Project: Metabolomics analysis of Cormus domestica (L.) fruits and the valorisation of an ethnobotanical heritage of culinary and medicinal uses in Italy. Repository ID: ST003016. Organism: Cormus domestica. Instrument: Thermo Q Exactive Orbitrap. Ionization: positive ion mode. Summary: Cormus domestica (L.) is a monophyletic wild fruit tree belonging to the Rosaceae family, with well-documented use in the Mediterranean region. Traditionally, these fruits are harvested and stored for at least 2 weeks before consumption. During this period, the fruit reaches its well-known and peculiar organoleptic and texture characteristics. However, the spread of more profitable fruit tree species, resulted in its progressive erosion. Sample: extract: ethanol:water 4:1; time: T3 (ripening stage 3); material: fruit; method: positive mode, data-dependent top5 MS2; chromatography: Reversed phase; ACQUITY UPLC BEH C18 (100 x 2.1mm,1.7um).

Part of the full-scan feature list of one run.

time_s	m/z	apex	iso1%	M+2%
596	722.4679	1.7e6	-	-
596	460.7807	1.6e6	-	-
596	419.7343	1.4e6	-	-
596	313.2736	1.2e6	-	-
596	104.1068	1.1e6	-	-
596	461.3232	6.1e5	-	-
596	509.2874	5.1e6	-	-
596	402.3575	2.9e6	-	-
596	516.3891	2.6e6	-	-
596	322.2717	1.4e6	-	-
596	473.3661	1.2e6	-	-
597	553.3133	6.3e6	-	-
597	282.2790	3.7e6	-	-
597	79.0752	3.2e6	-	-
597	93.0545	1.3e6	-	-
598	641.3656	6.3e6	36	12
599	360.3622	6.1e6	30	-
599	685.3920	5.4e6	31	-
599	107.0490	5.1e6	-	-
599	74.3787	4.8e6	-	-
599	324.2530	4.7e6	-	-
599	74.3775	3.7e6	-	-
599	729.4185	3.7e6	55	-
599	79.2706	3.0e6	-	-
599	73.8282	2.8e6	-	-
599	79.2691	2.6e6	-	-
599	195.1015	2.4e6	-	-
599	73.8269	2.1e6	-	-
599	737.4066	1.7e6	-	-
599	781.4317	1.5e6	-	-
599	74.4890	1.3e6	-	-
599	315.2293	5.6e5	-	-
599	889.5487	6.7e6	45	-
599	365.2082	6.0e6	53	-
599	387.2212	4.9e6	46	-
599	467.2913	4.5e6	-	-
599	445.2781	4.4e6	-	-
599	409.2344	3.8e6	-	-
599	884.5933	3.7e6	52	-
599	823.5407	3.3e6	56	-
599	423.2653	2.7e6	-	-
599	773.4441	2.5e6	-	-
599	933.5747	2.1e6	-	-
599	84.1624	1.8e6	-	-
599	84.1609	1.7e6	-	-
599	817.4707	1.6e6	-	-
599	465.2418	1.4e6	-	-
599	825.4588	1.2e6	-	-
599	421.2156	1.1e6	-	-
599	351.1806	6.7e5	-	-
600	429.3006	4.6e6	59	-
600	451.3139	4.5e6	52	-
600	473.3267	3.7e6	40	-
600	522.3084	3.6e6	49	-
600	407.2874	3.5e6	-	-
600	519.8308	3.0e6	51	-
600	468.2500	1.9e6	-	-
600	446.2366	1.8e6	41	-
600	490.2628	1.4e6	-	-
600	455.3514	1.3e6	-	-
600	424.2238	1.2e6	-	-
600	298.2740	1.1e6	-	-
600	544.8236	7.3e5	-	-
601	320.2558	4.5e6	-	-
601	373.1620	1.3e6	-	-
601	279.1929	1.2e6	-	-
601	280.2634	9.8e5	-	-
601	467.3492	8.4e5	-	-
602	319.2242	3.3e6	17	-
602	249.1824	1.7e6	-	-
602	463.3391	8.4e5	-	-
602	439.3179	7.1e5	-	-
602	115.0388	5.1e5	-	-
602	283.2242	1.9e6	-	-
603	228.2320	3.5e6	-	-
603	250.2139	2.0e6	-	-
603	331.2605	9.9e5	-	-
604	274.2140	2.0e6	17	-
604	252.2320	1.3e6	-	-
604	405.2973	6.7e5	-	-
604	377.2661	5.2e5	-	-
605	391.3179	4.5e6	-	-
605	104.1068	2.4e6	-	-
605	307.2242	2.3e6	18	-
605	337.2347	1.4e6	-	-
605	493.3284	1.1e6	-	-
605	499.3754	7.0e5	-	-
605	445.3283	6.0e5	-	-
605	301.2137	5.8e5	-	-
606	353.2660	3.2e6	-	-
606	262.2140	1.8e6	-	-
606	240.2319	1.7e6	-	-
606	311.2191	7.9e5	-	-
606	483.3805	5.6e6	33	-
606	269.2086	8.5e5	-	-
607	321.2398	6.0e6	19	-
607	311.2942	5.0e6	24	-
607	419.3128	2.2e6	24	-
607	313.2735	1.9e6	-	-
607	425.3774	8.1e5	-	-
607	349.2710	6.1e5	-	-
607	291.2294	5.7e5	-	-
608	293.2085	2.0e6	-	-
608	299.2579	1.3e6	-	-
609	675.4704	3.9e6	-	-
609	312.3622	3.6e6	21	-
609	389.3023	1.1e6	-	-
609	401.3021	8.3e5	-	-
610	331.2241	6.3e6	20	-
610	309.2415	2.4e6	18	-
610	391.2451	1.9e6	-	-
610	305.2102	9.3e5	-	-
610	209.1144	7.0e5	-	-
610	455.3516	3.7e6	31	-
610	437.3409	2.8e6	31	-
610	485.1122	1.8e6	-	-
610	409.3460	1.5e6	-	-
610	335.2917	1.5e6	-	-
610	140.0680	1.5e6	-	-
610	327.2505	8.5e5	-	-
610	309.2764	8.3e5	-	-
610	123.0802	8.2e5	-	-
610	465.3549	6.4e5	-	-
610	313.2135	5.9e5	-	-
610	490.3888	5.9e5	-	-
611	355.1522	1.1e6	-	-
611	379.2452	7.0e5	-	-
611	371.2764	6.1e5	-	-
612	323.2554	6.0e6	22	-
612	333.2397	5.9e6	-	-
612	283.2630	2.2e6	-	-
612	235.2052	8.7e5	-	-
612	345.2382	6.0e5	-	-
612	407.2769	5.8e5	-	-
613	312.1844	3.6e6	-	-
613	293.2469	1.8e6	-	-
613	421.3287	1.1e6	-	-
613	349.2347	1.0e6	-	-
613	483.3807	7.1e5	-	-
613	253.2137	6.5e5	-	-
613	419.2764	5.8e5	-	-
613	361.2710	5.4e5	-	-
613	363.2506	5.3e5	-	-
614	473.3621	6.1e6	28	-
614	307.2605	1.8e6	-	-
614	241.0679	9.1e5	-	-
614	395.3131	8.5e5	-	-
614	205.1583	6.3e5	-	-
614	429.2612	5.8e5	-	-
614	425.1090	5.6e5	-	-
614	316.2035	3.6e6	23	-
614	261.2212	2.4e6	20	-
614	362.1999	1.7e6	-	-
614	323.3056	1.2e6	-	-
614	368.2170	9.2e5	-	-
614	463.3027	6.4e5	-	-
614	507.3286	5.8e5	-	-
614	551.3549	5.8e5	-	-
615	407.3129	3.2e6	25	-
615	337.2347	1.9e6	-	-
615	262.2141	1.5e6	-	-
615	240.2319	1.5e6	-	-
615	355.3204	1.2e6	-	-
615	379.2817	5.0e5	-	-
616	297.2400	4.0e6	17	-
616	293.2086	2.5e6	-	-
616	341.3048	9.0e5	-	-
616	323.2944	7.2e5	-	-
617	125.9861	4.0e6	-	-
617	371.1624	1.3e6	-	-
617	207.1741	1.3e6	-	-
617	493.3084	1.1e6	-	-
617	343.2841	1.0e6	-	-
617	288.2299	8.7e5	-	-
617	249.0454	6.9e5	-	-
617	266.2478	5.9e5	-	-
617	347.2918	5.4e5	-	-
617	347.2554	5.3e5	-	-
618	403.3179	4.7e6	27	-
618	380.3368	1.5e6	-	-
618	257.1896	1.3e6	-	-
618	363.3102	9.4e5	-	-
618	381.3364	8.7e5	-	-
618	195.1225	7.4e5	-	-
618	151.0963	6.8e5	-	-
618	505.3860	6.3e5	-	-
618	336.3104	6.1e5	-	-
618	357.1467	5.7e5	-	-
618	512.4154	2.6e6	32	-
618	468.3893	2.5e6	30	-
618	424.3630	2.1e6	28	-
618	467.3493	1.2e6	-	-
619	517.3706	4.6e6	27	-
619	561.3966	2.9e6	29	-
619	605.4228	2.0e6	28	-
619	556.4416	1.7e6	27	-
619	600.4676	1.2e6	36	-
619	323.2187	1.1e6	-	-
619	399.1783	8.1e5	-	-
619	644.4937	7.5e5	-	-
619	693.4752	6.9e5	-	-
619	407.3361	6.7e5	-	-
619	451.3626	5.5e5	-	-
620	292.2036	5.2e6	-	-
620	237.2212	4.4e6	-	-
620	344.2170	4.3e6	-	-
620	362.1665	3.6e6	-	-
620	299.3055	3.2e6	-	-
620	649.4492	1.5e6	35	-
620	285.2902	1.2e6	-	-
620	349.3074	8.1e5	-	-
620	393.2610	5.0e5	-	-
621	380.2457	6.6e5	-	-
621	437.3238	5.7e5	-	-
622	500.2746	5.1e6	-	-
622	277.2138	1.7e6	-	-
622	329.2448	1.7e6	-	-
622	291.1950	7.3e5	-	-
622	313.1773	2.8e6	-	-
622	325.2348	2.4e6	-	-
622	375.2503	1.9e6	-	-
622	349.2137	4.9e5	-	-
623	425.2873	5.6e6	20	-
623	253.2136	4.8e6	-	-
623	477.3547	6.6e5	-	-
623	145.9542	4.9e5	-	-
624	493.3286	2.1e6	32	-
624	279.2318	1.5e6	-	-
624	433.3284	8.9e5	-	-
624	392.3131	7.9e5	-	-
624	443.2046	6.6e5	-	-
625	275.2580	2.9e6	-	-
625	629.4021	1.9e6	35	-
625	295.2631	1.5e6	24	-
625	377.3024	1.4e6	-	-
625	162.9916	9.8e5	-	-
625	351.2295	5.8e5	-	-
626	429.3184	6.3e6	24	-
626	465.2820	3.6e6	25	-
626	424.3629	1.4e6	-	-
626	380.3368	1.4e6	-	-
626	271.2054	5.0e5	-	-
626	361.2346	2.2e6	22	-
626	267.2292	1.4e6	-	-
627	357.2035	3.7e6	23	-
627	305.2451	1.2e6	-	-
627	335.2211	9.3e5	-	-
627	246.9437	5.1e5	-	-
628	315.2527	2.8e6	27	-
628	149.0231	1.7e6	-	-
628	326.2455	1.4e6	-	-
628	431.3491	1.0e6	-	-
629	245.2262	5.6e6	-	-
629	388.1822	5.4e6	-	-
629	348.2381	4.3e6	-	-
629	390.1790	3.1e6	-	-
629	339.3371	2.8e6	-	-
629	75.5602	1.9e6	-	-
629	198.1851	1.8e6	-	-
629	380.1873	1.6e6	-	-
629	170.1537	1.6e6	-	-
629	184.1694	1.5e6	-	-
629	83.0854	7.3e5	-	-
629	123.1166	7.1e5	-	-
629	335.1251	6.0e5	-	-
629	251.1251	5.3e5	-	-
629	123.0551	4.9e5	-	-
630	491.3340	9.7e5	-	-
630	535.3605	7.7e5	-	-
630	107.0702	6.7e5	-	-
630	297.0493	6.0e5	-	-
630	575.4123	5.5e6	34	-
630	394.3525	3.7e6	-	-
630	277.2136	2.3e6	-	-
630	377.3257	2.2e6	-	-
630	614.4834	1.9e6	-	-
630	663.4649	1.9e6	41	-
630	350.3261	1.7e6	-	-
630	151.0963	1.5e6	-	-
630	387.2531	1.3e6	-	-
630	195.1225	1.3e6	-	-
630	409.2666	1.1e6	-	-
630	702.5355	8.5e5	-	-
630	422.3836	8.2e5	-	-
630	431.2790	7.9e5	-	-
630	413.2868	7.2e5	-	-
631	526.4309	3.8e6	37	-
631	438.3786	3.8e6	23	-
631	482.4048	3.6e6	29	-
631	619.4385	3.2e6	34	-
631	433.3650	2.6e6	-	-
631	570.4571	2.4e6	40	-
631	658.5094	1.4e6	37	-
631	421.3518	8.3e5	-	-
631	369.2607	7.6e5	-	-
631	465.3780	6.8e5	-	-
631	378.3573	5.1e5	-	-
631	203.0425	5.0e5	-	-
633	297.2787	2.8e6	-	-
633	481.3132	1.9e6	-	-
633	461.3600	1.3e6	-	-
634	441.2822	1.5e6	22	-
634	149.0058	6.0e5	-	-
634	116.9814	5.0e5	-	-
635	353.3412	1.6e6	-	-
635	499.1277	6.8e5	-	-
635	319.2607	5.3e5	-	-
636	280.6547	3.0e6	-	-
636	351.2503	2.5e6	-	-
636	383.2767	6.7e5	-	-
637	368.4249	1.0e6	-	-
637	352.2617	5.6e5	-	-
637	405.2031	5.5e5	-	-
638	306.2790	2.5e6	20	-
638	339.2504	1.3e6	-	-
638	312.2590	9.7e5	-	-
638	769.5068	6.9e5	-	-
638	149.0070	6.1e5	-	-
638	479.3493	4.3e6	38	-
638	549.3758	3.6e6	37	-
638	593.4020	3.0e6	41	-
638	191.1792	2.6e6	-	-
638	637.4283	2.4e6	-	-
638	681.4545	1.6e6	47	-
638	282.2214	1.6e6	30	-
638	501.3311	1.6e6	-	-
638	417.2971	1.4e6	-	-
638	676.4991	1.3e6	-	-
638	632.4728	1.2e6	-	-
638	588.4469	1.2e6	-	-
638	725.4810	1.1e6	38	-
638	544.4204	1.1e6	-	-
638	500.3943	7.5e5	-	-
638	720.5251	6.0e5	-	-
639	505.3496	4.0e6	28	-
639	294.2193	3.3e6	-	-
639	461.3234	3.2e6	28	-
639	449.3598	2.6e6	29	-
639	467.2976	1.3e6	-	-
639	339.1574	6.8e5	-	-
639	371.1624	5.1e5	-	-
640	405.3337	3.7e6	33	-
640	457.3671	1.2e6	-	-
640	316.2609	9.9e5	-	-
640	295.2630	7.9e5	-	-
641	445.3647	2.5e6	-	-
641	537.3762	5.7e5	-	-
641	246.8977	5.5e5	-	-
641	363.2864	5.0e5	-	-
642	325.2712	5.2e6	21	-
642	540.4462	1.9e6	28	-
642	452.3940	1.9e6	-	-
642	313.2733	1.5e6	-	-
642	584.4728	1.2e6	36	-
642	364.3423	1.2e6	-	-
642	628.4986	1.0e6	-	-
642	268.2634	5.5e6	-	-
642	501.3758	5.2e6	32	-
642	545.4015	3.7e6	33	-
642	408.3682	1.8e6	-	-
642	496.4202	1.7e6	34	-
642	633.4536	1.7e6	49	-
642	104.1068	1.3e6	-	-
642	151.0963	8.2e5	-	-
642	391.3415	7.0e5	-	-
643	91.4604	2.2e6	-	-
643	458.1851	1.0e6	-	-
643	125.0959	6.2e5	-	-
643	435.3683	5.5e5	-	-
643	479.3705	5.4e5	-	-
643	139.1116	5.1e5	-	-
644	361.2348	6.0e6	-	-
644	247.2419	5.4e6	-	-
644	76.0640	4.2e6	-	-
644	313.3205	4.1e6	-	-
644	394.1928	3.9e6	-	-
644	382.2033	3.8e6	-	-
644	350.2532	3.6e6	-	-
644	440.2358	3.4e6	-	-
644	341.3529	3.2e6	-	-
644	382.2794	3.2e6	-	-
644	356.2793	2.9e6	-	-
644	434.2185	2.9e6	-	-
644	589.4280	2.9e6	27	-
644	484.3244	2.4e6	-	-
644	384.2046	2.4e6	-	-
644	381.2070	1.8e6	-	-
644	502.2068	1.8e6	-	-
644	325.3212	1.3e6	-	-
644	338.1988	1.3e6	-	-
644	677.4799	1.2e6	42	-
644	161.0959	7.9e5	-	-
645	347.2556	2.1e6	-	-
645	447.3441	2.0e6	-	-
645	293.2469	1.0e6	-	-
646	421.2535	1.8e6	-	-
646	415.2362	1.7e6	-	-
646	339.2888	1.5e6	-	-
647	419.3490	7.5e5	-	-
648	361.2346	4.7e6	23	-
